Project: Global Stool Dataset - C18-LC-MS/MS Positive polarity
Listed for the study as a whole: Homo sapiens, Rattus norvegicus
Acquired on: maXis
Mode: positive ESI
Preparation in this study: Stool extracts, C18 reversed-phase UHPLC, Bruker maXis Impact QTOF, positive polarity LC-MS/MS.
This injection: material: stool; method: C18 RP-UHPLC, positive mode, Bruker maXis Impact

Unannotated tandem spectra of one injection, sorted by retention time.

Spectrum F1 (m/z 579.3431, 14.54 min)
mz | Intensity
--- | ---
175.0390 | 12
190.9043 | 27
211.1326 | 12
220.9930 | 10
227.0891 | 10
245.0560 | 13
255.0477 | 19
282.8444 | 10
287.9721 | 10
289.1810 | 10
290.9549 | 12
332.0380 | 10
343.2165 | 12
374.2319 | 13
437.2452 | 12
443.1334 | 10
469.2237 | 11
493.2304 | 11
565.5352 | 10
577.2903 | 10
577.4086 | 17
579.3455 | 100

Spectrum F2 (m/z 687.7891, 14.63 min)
mz | Intensity
--- | ---
186.1229 | 19
190.9004 | 32
197.1114 | 16
345.1980 | 16
366.2386 | 15
389.2463 | 15
414.7082 | 15
430.2575 | 17
437.2870 | 16
468.3029 | 29
469.7669 | 20
475.2899 | 15
528.2465 | 16
539.3278 | 15
541.3284 | 16
551.3220 | 15
555.3665 | 20
556.8337 | 16
685.6632 | 21
685.9491 | 15
686.1636 | 15
687.7841 | 100

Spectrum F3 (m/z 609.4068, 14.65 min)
mz | Intensity
--- | ---
78.0409 | 14
117.0920 | 18
186.1228 | 17
211.1441 | 15
237.0997 | 14
274.9506 | 14
301.2049 | 14
313.1854 | 16
325.7044 | 15
327.2236 | 17
374.2355 | 16
384.2179 | 16
417.1157 | 15
417.7330 | 14
439.2923 | 25
445.2597 | 14
448.0932 | 16
448.2699 | 17
466.2958 | 15
474.2786 | 17
583.9043 | 14
609.4042 | 100

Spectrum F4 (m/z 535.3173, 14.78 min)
mz | Intensity
--- | ---
148.9828 | 10
233.0749 | 11
264.1134 | 9
316.7906 | 10
318.7901 | 27
319.8030 | 12
320.1250 | 9
321.2106 | 10
336.7984 | 15
336.8724 | 11
344.1273 | 10
351.3105 | 9
354.7989 | 21
363.7808 | 12
366.8469 | 11
371.1497 | 12
381.8080 | 13
397.7853 | 15
408.7919 | 11
426.7983 | 14
454.7784 | 12
535.3171 | 100

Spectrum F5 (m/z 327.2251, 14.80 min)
mz | Intensity
--- | ---
98.9605 | 11
115.9676 | 9
194.8641 | 11
202.8691 | 13
210.8833 | 15
212.8783 | 12
215.8845 | 11
216.8875 | 19
217.8822 | 20
220.8668 | 11
222.8633 | 12
224.8568 | 12
233.8962 | 24
235.8951 | 14
238.8824 | 13
243.8843 | 9
256.8925 | 8
258.1615 | 9
261.8960 | 11
263.8903 | 17
325.2092 | 23
327.2259 | 100

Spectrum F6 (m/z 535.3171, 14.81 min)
mz | Intensity
--- | ---
107.9637 | 9
233.0675 | 9
257.1787 | 9
271.1044 | 9
278.8600 | 9
289.7948 | 13
291.7960 | 13
298.9872 | 9
314.9748 | 10
343.2171 | 9
343.8250 | 9
353.0264 | 10
371.1577 | 10
379.7852 | 9
381.8006 | 15
399.8099 | 11
406.7795 | 13
408.7837 | 22
486.7356 | 9
489.8011 | 9
533.3257 | 12
535.3161 | 100

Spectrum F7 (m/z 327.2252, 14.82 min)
mz | Intensity
--- | ---
111.0462 | 9
115.9637 | 14
158.9621 | 20
192.8687 | 18
202.8635 | 13
212.8765 | 10
215.8858 | 26
217.8824 | 12
220.8629 | 11
222.8589 | 17
226.8731 | 10
230.8753 | 17
233.8949 | 16
234.9002 | 15
235.8932 | 12
238.8787 | 14
243.8832 | 20
244.8910 | 10
251.9095 | 10
261.8860 | 13
325.2110 | 16
327.2242 | 100

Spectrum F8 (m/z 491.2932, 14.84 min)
mz | Intensity
--- | ---
175.0177 | 13
188.8688 | 12
210.9821 | 11
236.8700 | 13
273.1701 | 11
295.1056 | 11
314.9429 | 12
317.2046 | 12
318.7896 | 12
321.2405 | 13
322.2301 | 14
327.2197 | 23
338.8195 | 12
353.1271 | 12
355.2369 | 11
361.7969 | 11
373.2284 | 11
379.8742 | 14
411.6689 | 12
488.2870 | 17
489.2950 | 18
491.2914 | 100

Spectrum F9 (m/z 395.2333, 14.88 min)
mz | Intensity
--- | ---
121.0324 | 58
122.0228 | 50
134.0918 | 49
155.0328 | 50
158.9929 | 51
164.0809 | 66
167.0708 | 54
168.0420 | 50
182.0494 | 53
183.0678 | 62
185.0066 | 100
189.0062 | 60
204.0212 | 54
209.0804 | 61
221.0779 | 57
225.9992 | 52
229.1628 | 51
243.0677 | 57
271.1200 | 88
349.2375 | 59
351.1941 | 58
393.2025 | 79

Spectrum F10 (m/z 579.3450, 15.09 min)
mz | Intensity
--- | ---
133.0858 | 9
140.0679 | 8
167.1432 | 7
190.0399 | 7
207.8526 | 12
221.0489 | 10
226.1492 | 8
230.0338 | 8
233.0736 | 7
270.0777 | 10
282.9945 | 8
289.1434 | 9
327.2221 | 7
328.2274 | 7
339.1637 | 7
344.2158 | 7
357.1916 | 8
383.0461 | 7
488.3595 | 7
533.0626 | 8
577.4053 | 7
579.3391 | 100

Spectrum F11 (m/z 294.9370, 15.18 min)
mz | Intensity
--- | ---
56.9215 | 11
115.9634 | 100
117.9595 | 83
119.9538 | 28
125.9566 | 11
133.9727 | 11
139.0941 | 10
158.9597 | 16
159.0817 | 12
176.1143 | 11
184.1274 | 9
185.9986 | 9
187.0274 | 9
187.9664 | 9
196.2059 | 10
211.9420 | 20
213.9435 | 9
214.9483 | 10
223.1143 | 11
229.9534 | 17
231.9492 | 17
249.9523 | 10

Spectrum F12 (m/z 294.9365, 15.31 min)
mz | Intensity
--- | ---
89.9911 | 13
115.9635 | 96
116.9744 | 16
117.9591 | 100
119.9543 | 27
120.9633 | 9
125.9562 | 10
135.9710 | 12
141.0185 | 10
158.9651 | 14
161.0157 | 9
185.0918 | 9
195.9612 | 11
210.1814 | 10
211.9448 | 24
229.9561 | 19
229.9837 | 12
233.9924 | 9
247.9662 | 13
258.1692 | 11
261.1801 | 10
279.2168 | 11
